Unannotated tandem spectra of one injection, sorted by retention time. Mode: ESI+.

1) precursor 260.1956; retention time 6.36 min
    251.8452 : 342
    248.1716 : 316
    242.1873 : 324
    223.1689 : 1000
    222.0589 : 386
    221.1476 : 720
    219.1754 : 316
    219.0639 : 447
    201.0356 : 325
    199.1448 : 307
    191.1154 : 483
    181.9948 : 369
    181.0667 : 360
    177.1674 : 333

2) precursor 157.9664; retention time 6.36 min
    158.1861 : 16
    158.1549 : 435
    158.0960 : 1000
    158.0024 : 344
    157.1017 : 24
    157.0912 : 34
    157.0810 : 33
    157.0608 : 49
    157.0383 : 13

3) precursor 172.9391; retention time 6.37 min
    169.0161 : 77
    159.1060 : 56
    159.0085 : 71
    158.1185 : 53
    158.1055 : 77
    158.0988 : 56
    158.0020 : 1000
    155.0903 : 77

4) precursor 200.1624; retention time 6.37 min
    160.0509 : 53
    159.0263 : 47
    159.0068 : 159
    158.9606 : 711
    158.1511 : 42
    158.0021 : 1000

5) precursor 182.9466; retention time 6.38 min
    172.8929 : 492
    165.0531 : 712
    155.1639 : 542
    153.0169 : 848
    152.9981 : 644
    151.0726 : 1000

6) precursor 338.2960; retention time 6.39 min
    323.1819 : 209
    321.3203 : 325
    303.3083 : 529
    301.1400 : 50
    301.0781 : 1000
    301.0648 : 372
    299.1215 : 48
    255.8410 : 57
    251.2374 : 58
    240.2387 : 47
    177.1653 : 69
    163.1548 : 42

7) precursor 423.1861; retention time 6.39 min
    343.1378 : 102
    321.3077 : 109
    321.2913 : 69
    320.2953 : 1000
    251.1287 : 274
    229.1412 : 82
    195.1081 : 112
    195.0987 : 235

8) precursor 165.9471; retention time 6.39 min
    155.9759 : 1000

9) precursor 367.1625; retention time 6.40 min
    360.8224 : 100
    352.2645 : 69
    351.2722 : 79
    350.3270 : 82
    349.3200 : 60
    327.2054 : 66
    327.0946 : 89
    326.1949 : 116
    325.1548 : 127
    307.1762 : 60
    286.8984 : 64
    285.1129 : 100
    284.1037 : 88
    282.2752 : 63
    268.2660 : 1000
    209.1864 : 67
    195.1791 : 67
    175.0014 : 86

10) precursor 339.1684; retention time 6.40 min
    323.1896 : 244
    322.3170 : 63
    321.3267 : 128
    321.3113 : 144
    303.3054 : 123
    303.2962 : 67
    302.0905 : 44
    302.0721 : 103
    301.1384 : 96
    301.0755 : 1000
    299.1102 : 61
    240.2345 : 300
    163.1468 : 60

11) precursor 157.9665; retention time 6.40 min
    158.1530 : 365
    158.1168 : 7
    158.0959 : 1000
    158.0025 : 176
    157.9940 : 51
    157.1230 : 7
    157.1038 : 42
    157.0846 : 32
    157.0196 : 7
    157.0117 : 11
    156.9897 : 7

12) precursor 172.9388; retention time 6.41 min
    158.9598 : 51
    158.0014 : 1000
    156.0801 : 84
    156.0439 : 75
    154.1240 : 49
    154.0449 : 64

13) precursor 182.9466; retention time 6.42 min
    167.0100 : 343
    164.0959 : 414
    162.0495 : 363
    157.0837 : 434
    151.0735 : 1000

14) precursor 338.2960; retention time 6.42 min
    324.1933 : 57
    323.1846 : 337
    322.3121 : 64
    321.3207 : 180
    321.3047 : 59
    303.3054 : 359
    301.0755 : 1000
    296.2965 : 44
    177.1660 : 40
    163.1527 : 50

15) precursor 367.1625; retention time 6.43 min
    349.2718 : 191
    349.2518 : 322
    348.2580 : 139
    348.2429 : 162
    334.0775 : 132
    329.1595 : 138
    323.1666 : 200
    309.1704 : 125
    300.1173 : 118
    295.2170 : 191
    293.1743 : 168
    286.0923 : 175
    285.0967 : 177
    268.2756 : 281
    268.2622 : 1000
    250.2044 : 136
    250.0538 : 136
    161.1309 : 198

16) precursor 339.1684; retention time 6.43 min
    323.1861 : 238
    322.3396 : 41
    322.3107 : 74
    321.3226 : 91
    321.3088 : 89
    303.3074 : 120
    302.0761 : 76
    301.1512 : 41
    301.0760 : 1000
    299.1275 : 41
    296.2921 : 52
    240.2330 : 308

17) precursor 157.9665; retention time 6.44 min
    158.1888 : 9
    158.1540 : 416
    158.0968 : 1000
    158.0026 : 316
    157.1272 : 9
    157.1008 : 39
    157.0829 : 19
    156.9905 : 9
    156.9847 : 10

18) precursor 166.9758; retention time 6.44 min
    155.9785 : 230
    155.9706 : 1000
    152.0351 : 227
    151.0345 : 191
    149.9886 : 681

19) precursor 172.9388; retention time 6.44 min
    161.1144 : 73
    159.1100 : 255
    158.0983 : 123
    158.0422 : 63
    158.0006 : 1000
    157.0973 : 63
    154.1319 : 116

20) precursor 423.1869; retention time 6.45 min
    423.1915 : 62
    385.2122 : 69
    351.0457 : 60
    344.1357 : 106
    343.1499 : 58
    343.1364 : 138
    341.2602 : 62
    323.1976 : 65
    320.3025 : 122
    320.2901 : 96
    314.8099 : 69
    253.7767 : 67
    251.1272 : 1000
    229.1403 : 53
    196.0998 : 64
    195.1031 : 506
    195.0904 : 136
    183.1192 : 73

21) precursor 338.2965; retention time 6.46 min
    323.1986 : 52
    323.1831 : 117
    323.1711 : 52
    322.3241 : 113
    321.3208 : 212
    321.3020 : 175
    304.3088 : 154
    303.3085 : 340
    301.0782 : 1000
    282.2829 : 41
    258.8680 : 44
    240.2358 : 67
    163.1511 : 49

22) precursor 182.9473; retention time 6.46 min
    166.0591 : 1000
    165.0415 : 333
    160.1086 : 945

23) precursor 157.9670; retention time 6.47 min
    156.0751 : 1000
    152.0681 : 900

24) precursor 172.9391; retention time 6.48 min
    171.1175 : 53
    159.1080 : 96
    159.0956 : 48
    158.0022 : 1000
    157.0977 : 53
    155.0541 : 74
    154.9902 : 50
    152.0608 : 189

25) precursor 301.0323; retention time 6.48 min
    284.2869 : 428
    282.2823 : 1000
    282.2702 : 267
    266.2841 : 406
    264.0641 : 356
    263.1627 : 377
    262.2409 : 612
    262.0546 : 392
    261.2148 : 320
    261.1875 : 278
    258.3097 : 292
    255.1431 : 363
    247.2425 : 264
    219.0057 : 292
    218.9360 : 378
    217.8557 : 456
    181.0441 : 470
    162.0896 : 342

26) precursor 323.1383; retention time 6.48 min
    305.2164 : 119
    304.2035 : 162
    286.1060 : 178
    285.1613 : 250
    285.1089 : 1000
    285.0972 : 807
    284.2955 : 714
    283.0968 : 123
    282.1409 : 214
    280.2322 : 109
    267.9548 : 113
    251.1292 : 129
    244.0878 : 103
    243.8864 : 523
    243.8738 : 122
    241.8816 : 121
    240.9029 : 117
    209.1144 : 111

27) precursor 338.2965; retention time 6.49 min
    321.3166 : 422
    303.3194 : 132
    303.3057 : 242
    301.1358 : 55
    301.0773 : 1000
    299.1105 : 47
    233.2287 : 43
    191.1819 : 46
    184.1711 : 54

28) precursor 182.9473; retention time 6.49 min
    169.0897 : 263
    166.9947 : 1000
    165.1291 : 394
    153.9586 : 263

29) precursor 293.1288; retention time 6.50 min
    293.1321 : 758
    279.2358 : 553
    279.1578 : 499
    277.2238 : 1000
    275.1989 : 341
    274.0865 : 296
    261.1310 : 290
    256.2664 : 323
    256.1654 : 330
    253.2169 : 564
    252.0721 : 274
    237.0870 : 589
    235.2080 : 345
    235.1942 : 290
    213.1514 : 402
    211.9408 : 302
    211.0676 : 285
    151.1135 : 464

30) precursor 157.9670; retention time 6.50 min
    155.1949 : 1000

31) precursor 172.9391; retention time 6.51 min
    171.0319 : 861
    169.8213 : 333
    159.1080 : 278
    158.0307 : 306
    158.0079 : 994
    157.9984 : 1000
    157.9843 : 500
    155.0651 : 320
    153.0652 : 361
    152.0404 : 292

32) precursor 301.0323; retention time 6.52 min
    284.3036 : 429
    283.2882 : 474
    283.2785 : 540
    282.2740 : 1000
    268.2554 : 393
    263.1655 : 282
    262.8453 : 292
    262.2399 : 542
    262.2275 : 292
    258.2846 : 244
    242.1085 : 244
    241.0893 : 268
    222.0315 : 238
    217.1636 : 238
    197.7720 : 304
    161.0238 : 333
    160.9666 : 286
    156.0432 : 268

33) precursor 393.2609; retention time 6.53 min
    393.2647 : 58
    351.1805 : 44
    336.3085 : 106
    336.2927 : 47
    335.3044 : 1000
    311.1673 : 50
    291.2604 : 42
    291.2487 : 122
    290.2459 : 869
    268.2665 : 79

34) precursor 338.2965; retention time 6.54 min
    322.3231 : 77
    321.3161 : 408
    303.3088 : 391
    301.1386 : 67
    301.0752 : 1000
    299.1628 : 47
    299.1481 : 70
    296.2970 : 188
    282.2770 : 80
    268.2667 : 58
    248.7730 : 42
    233.2271 : 48
    198.1816 : 41
    153.1269 : 41

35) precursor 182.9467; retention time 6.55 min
    168.1040 : 604
    165.0528 : 581
    155.0867 : 558
    152.0801 : 907
    151.0730 : 953
    150.0935 : 1000

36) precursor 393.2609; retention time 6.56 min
    393.2590 : 652
    380.2344 : 224
    355.1891 : 498
    355.1543 : 1000
    352.2036 : 173
    352.1658 : 245
    351.1790 : 194
    348.1382 : 333
    337.2174 : 194
    335.2969 : 233
    311.1715 : 236
    291.2379 : 224
    290.2475 : 354
    276.1304 : 177
    270.8587 : 190
    255.1095 : 177
    251.1331 : 359
    150.0233 : 219

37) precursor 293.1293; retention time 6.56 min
    279.2373 : 132
    279.2259 : 131
    277.2315 : 203
    277.2136 : 1000
    261.2322 : 84
    256.2653 : 234
    221.1518 : 81
    214.9166 : 80
    161.1320 : 82
    151.1130 : 117

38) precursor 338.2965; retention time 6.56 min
    322.3209 : 46
    321.3210 : 240
    304.3168 : 73
    303.3112 : 103
    303.3001 : 102
    301.1459 : 69
    301.0770 : 1000
    296.2986 : 60
    258.0837 : 48
    256.0929 : 62
    256.0804 : 49
    213.0466 : 41
    212.0500 : 181
    207.2087 : 43
    163.1493 : 55

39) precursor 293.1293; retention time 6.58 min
    278.2177 : 285
    277.2180 : 1000
    256.2714 : 117
    256.0858 : 294
    254.0936 : 225
    254.0770 : 141
    253.1597 : 123
    173.0106 : 123

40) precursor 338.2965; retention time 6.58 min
    322.3261 : 52
    321.3162 : 312
    303.3047 : 166
    301.1433 : 51
    301.0763 : 1000
    299.0880 : 162
    299.0779 : 57
    296.2967 : 98
    258.0855 : 84
    256.0862 : 223
    212.0580 : 133
    212.0477 : 363
    184.0173 : 63
    170.0032 : 100

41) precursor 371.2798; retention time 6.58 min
    269.2675 : 112
    268.2634 : 619
    256.2375 : 70
    255.2324 : 1000

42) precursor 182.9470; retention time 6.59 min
    178.9949 : 622
    169.0691 : 600
    166.9240 : 622
    165.0604 : 645
    163.1679 : 823
    159.1245 : 1000

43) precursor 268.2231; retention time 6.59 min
    268.2198 : 400
    249.1861 : 513
    230.2521 : 551
    229.1740 : 452
    229.1107 : 409
    229.0723 : 452
    228.2698 : 1000
    228.2548 : 530
    228.2255 : 835
    215.1862 : 609
    211.0715 : 400
    209.1841 : 513
    209.1351 : 365
    197.0370 : 409
    188.9776 : 722
    187.0487 : 426
    183.0508 : 374
    151.1114 : 522

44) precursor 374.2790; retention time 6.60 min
    256.2361 : 116
    255.2322 : 1000

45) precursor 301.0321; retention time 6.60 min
    286.2241 : 204
    284.2958 : 204
    283.2919 : 232
    282.2769 : 1000
    263.2378 : 390
    263.1743 : 136
    263.1585 : 261
    262.2368 : 684
    262.1747 : 120
    261.0810 : 170
    260.0852 : 154
    259.9385 : 211
    255.1760 : 185
    245.0826 : 287
    241.2665 : 172
    240.2382 : 125
    200.2437 : 133
    174.8771 : 115

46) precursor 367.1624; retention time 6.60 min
    293.1776 : 149
    293.1647 : 108
    268.2644 : 1000

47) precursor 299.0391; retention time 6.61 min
    284.2990 : 214
    283.2820 : 380
    283.1392 : 228
    282.2792 : 1000
    262.2377 : 561
    262.1010 : 313
    261.2363 : 264
    261.1457 : 196
    258.2815 : 581
    258.1401 : 179
    257.8910 : 205
    257.2800 : 204
    257.2292 : 219
    256.9165 : 214
    239.2412 : 402
    228.1597 : 223
    215.8879 : 223
    175.1532 : 179

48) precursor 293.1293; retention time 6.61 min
    279.2350 : 482
    277.2162 : 961
    256.2730 : 441
    256.0932 : 813
    256.0791 : 421
    253.2137 : 641
    235.2065 : 1000
    211.0739 : 403
    151.1156 : 466

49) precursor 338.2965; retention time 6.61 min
    322.3251 : 120
    321.3176 : 315
    304.3056 : 100
    303.3202 : 67
    303.3052 : 275
    301.1489 : 41
    301.0758 : 1000
    296.2964 : 72
    256.0923 : 51
    254.2487 : 45
    226.2194 : 59
    212.0556 : 43
    212.0447 : 73
    153.1295 : 41

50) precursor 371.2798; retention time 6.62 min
    371.2779 : 70
    269.2688 : 143
    268.2642 : 802
    256.2379 : 102
    255.2327 : 1000

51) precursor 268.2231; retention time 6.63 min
    253.1969 : 346
    251.1998 : 566
    249.1130 : 262
    230.2519 : 1000
    229.1016 : 348
    228.9165 : 346
    228.2683 : 926
    228.2300 : 636
    228.0129 : 297
    227.0152 : 304
    224.9462 : 276
    215.1774 : 283
    188.9759 : 290
    186.9929 : 424
    186.9030 : 502
    170.1533 : 389
    161.1335 : 269
    159.1187 : 523

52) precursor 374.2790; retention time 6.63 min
    269.0034 : 44
    256.2358 : 158
    255.2332 : 1000

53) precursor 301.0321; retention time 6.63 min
    286.2137 : 292
    285.1665 : 193
    284.3038 : 227
    284.2914 : 223
    282.2799 : 189
    267.7023 : 178
    263.2350 : 287
    262.2364 : 1000
    259.1323 : 196
    251.0832 : 178
    220.1199 : 249
    218.9415 : 208
    217.8595 : 155
    212.2402 : 336
    212.1476 : 189
    185.1150 : 259
    179.1824 : 276
    161.1331 : 189

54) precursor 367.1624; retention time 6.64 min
    293.1715 : 212
    285.1063 : 67
    268.2654 : 1000

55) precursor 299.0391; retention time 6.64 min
    284.2981 : 690
    282.2951 : 690
    282.2848 : 930
    280.2650 : 669
    280.0082 : 333
    262.2251 : 371
    259.2473 : 682
    259.1181 : 465
    258.2841 : 659
    257.1597 : 395
    257.1145 : 462
    257.0923 : 798
    254.2817 : 325
    241.1055 : 380
    239.2362 : 1000
    216.9053 : 674
    183.9796 : 434
    168.9595 : 341

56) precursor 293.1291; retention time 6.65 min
    278.2191 : 186
    277.2176 : 1000
    261.1876 : 107
    256.2699 : 309
    256.2561 : 102
    255.1653 : 102
    253.1610 : 98
    253.1444 : 170
    251.2439 : 114
    239.1020 : 118
    237.0978 : 102
    221.1238 : 603
    215.0412 : 105
    213.9177 : 134
    213.8902 : 204
    181.1039 : 109
    165.1348 : 102
    159.1151 : 112

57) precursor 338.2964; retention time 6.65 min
    322.3163 : 57
    321.3165 : 268
    304.3157 : 58
    303.3069 : 235
    301.1440 : 50
    301.0779 : 1000
    296.2997 : 49
    233.2317 : 45
    177.1626 : 45
    163.1471 : 87

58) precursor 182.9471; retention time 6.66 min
    175.0693 : 659
    167.1389 : 787
    165.0536 : 1000
    155.0864 : 936
    151.0840 : 766

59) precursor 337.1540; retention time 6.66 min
    322.3186 : 223
    321.3187 : 952
    304.3051 : 180
    303.3067 : 1000
    299.1605 : 77
    282.2860 : 112
    254.2495 : 79
    247.2448 : 133
    233.2233 : 86
    226.2276 : 68
    226.2186 : 72
    219.2117 : 60
    198.1855 : 102
    177.1638 : 90
    163.1575 : 120
    163.1464 : 148
    156.1410 : 71
    153.1208 : 59

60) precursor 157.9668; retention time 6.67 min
    158.1950 : 16
    158.1533 : 430
    158.0966 : 1000
    158.0029 : 321
    157.1568 : 13
    157.1058 : 31
    157.0988 : 34
    157.0858 : 41
    157.0694 : 15
    157.0546 : 8

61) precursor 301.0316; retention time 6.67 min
    285.2932 : 106
    284.2964 : 1000
    284.1950 : 150
    282.2832 : 247
    266.2854 : 88
    263.2431 : 81
    263.1075 : 134
    263.0760 : 115
    262.2401 : 134
    262.0626 : 95
    262.0508 : 81
    261.2105 : 150
    260.9639 : 114
    259.2941 : 245
    259.2824 : 194
    254.2421 : 102
    240.2292 : 98
    187.0407 : 112

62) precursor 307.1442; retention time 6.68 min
    294.2918 : 133
    293.2857 : 136
    293.1797 : 254
    270.1312 : 136
    269.1382 : 171
    265.1819 : 337
    261.1245 : 157
    261.1154 : 207
    251.0996 : 127
    238.8913 : 127
    225.9147 : 490
    213.1216 : 118
    191.1819 : 183
    185.8866 : 166
    184.8942 : 134
    184.8824 : 1000
    156.8900 : 135
    153.0516 : 121

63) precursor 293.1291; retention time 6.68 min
    293.1310 : 702
    279.2352 : 1000
    277.2203 : 471
    275.2466 : 187
    261.2981 : 248
    256.2650 : 423
    256.2514 : 192
    253.2226 : 207
    253.1547 : 184
    235.2032 : 188
    233.1687 : 199
    215.0486 : 335
    213.0081 : 203
    210.9089 : 218
    208.0134 : 177
    207.0406 : 229
    181.1224 : 177
    151.1127 : 207

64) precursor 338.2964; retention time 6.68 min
    322.3182 : 107
    321.3252 : 194
    321.3099 : 126
    304.3102 : 67
    303.3044 : 273
    301.1374 : 73
    301.0759 : 1000
    258.8621 : 56

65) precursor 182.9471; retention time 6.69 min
    179.1272 : 739
    172.0566 : 674
    170.1062 : 1000
    167.1455 : 587
    162.0704 : 630
    155.0908 : 848
    153.9823 : 609
    153.1333 : 609

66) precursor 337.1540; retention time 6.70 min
    322.3138 : 169
    321.3159 : 761
    307.1796 : 71
    304.3111 : 149
    303.3043 : 1000
    295.2706 : 143
    295.2599 : 284
    273.2268 : 92
    255.2117 : 90
    255.1037 : 95
    240.2293 : 120
    233.2260 : 84
    226.2167 : 85
    191.1802 : 145
    184.1734 : 80
    177.1638 : 107
    155.1448 : 272
    153.1657 : 72

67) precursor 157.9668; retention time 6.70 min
    158.1934 : 10
    158.1596 : 124
    158.1518 : 231
    158.1177 : 29
    158.0968 : 1000
    158.0712 : 19
    158.0578 : 18
    158.0072 : 104
    158.0003 : 116
    157.9926 : 30
    157.1032 : 48
    157.0832 : 41
    157.0692 : 15
    157.0572 : 7
    156.9999 : 10

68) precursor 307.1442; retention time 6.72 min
    293.2256 : 280
    293.2063 : 206
    269.2158 : 399
    268.0861 : 298
    267.1627 : 267
    266.1712 : 330
    265.1765 : 247
    249.1884 : 220
    227.8839 : 317
    226.9135 : 569
    225.9115 : 522
    213.2431 : 211
    193.8792 : 193
    193.1574 : 243
    186.8841 : 206
    185.8787 : 221
    184.8872 : 1000
    184.8751 : 193

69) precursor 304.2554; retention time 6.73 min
    225.9180 : 179
    213.2408 : 160
    212.2385 : 1000
    184.8895 : 272

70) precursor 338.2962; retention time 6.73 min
    322.3240 : 182
    321.3180 : 410
    304.3119 : 93
    303.3040 : 384
    301.0882 : 372
    301.0742 : 1000
    296.2911 : 73
    226.2140 : 79
    223.2025 : 65
    212.2015 : 43
    205.1999 : 40
    198.1936 : 49
    195.1727 : 42
    163.1485 : 71

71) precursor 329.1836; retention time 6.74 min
    313.1685 : 332
    312.9790 : 232
    312.3376 : 697
    311.2576 : 199
    310.3148 : 1000
    293.2050 : 232
    291.1352 : 301
    291.1030 : 204
    290.8614 : 218
    289.1983 : 204
    253.0203 : 337
    247.8769 : 320
    247.8116 : 208
    245.8910 : 252
    245.0823 : 223
    217.1568 : 237
    202.8983 : 205
    201.1755 : 208

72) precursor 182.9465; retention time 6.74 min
    177.1560 : 407
    166.0624 : 407
    165.0577 : 542
    159.1152 : 1000
    157.9771 : 407
    155.0884 : 729
    151.0777 : 932

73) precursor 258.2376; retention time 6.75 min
    258.2375 : 337
    251.9139 : 357
    240.2767 : 1000
    239.1316 : 285
    220.1291 : 616
    219.1893 : 602
    219.1680 : 233
    219.1542 : 225
    219.0558 : 245
    217.9562 : 267
    217.0475 : 371
    217.0043 : 496
    215.1450 : 232
    202.0658 : 225
    180.1782 : 384
    177.9589 : 305
    171.1175 : 238
    155.0134 : 282

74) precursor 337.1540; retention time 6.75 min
    322.3214 : 167
    321.3147 : 1000
    307.1950 : 91
    304.3179 : 108
    304.3045 : 96
    303.3094 : 731
    297.1156 : 96
    296.1527 : 64
    282.2852 : 77
    265.2562 : 78
    262.2359 : 76
    226.2164 : 105
    212.2009 : 72
    198.1834 : 144
    191.1828 : 88
    170.1514 : 83
    163.1548 : 86
    163.1454 : 69

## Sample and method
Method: UPLC-QTOF DDA MS/MS, 1 uL injection
Run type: blank
Dataset: Zostera 171106 CDWpeak 150-1200mz
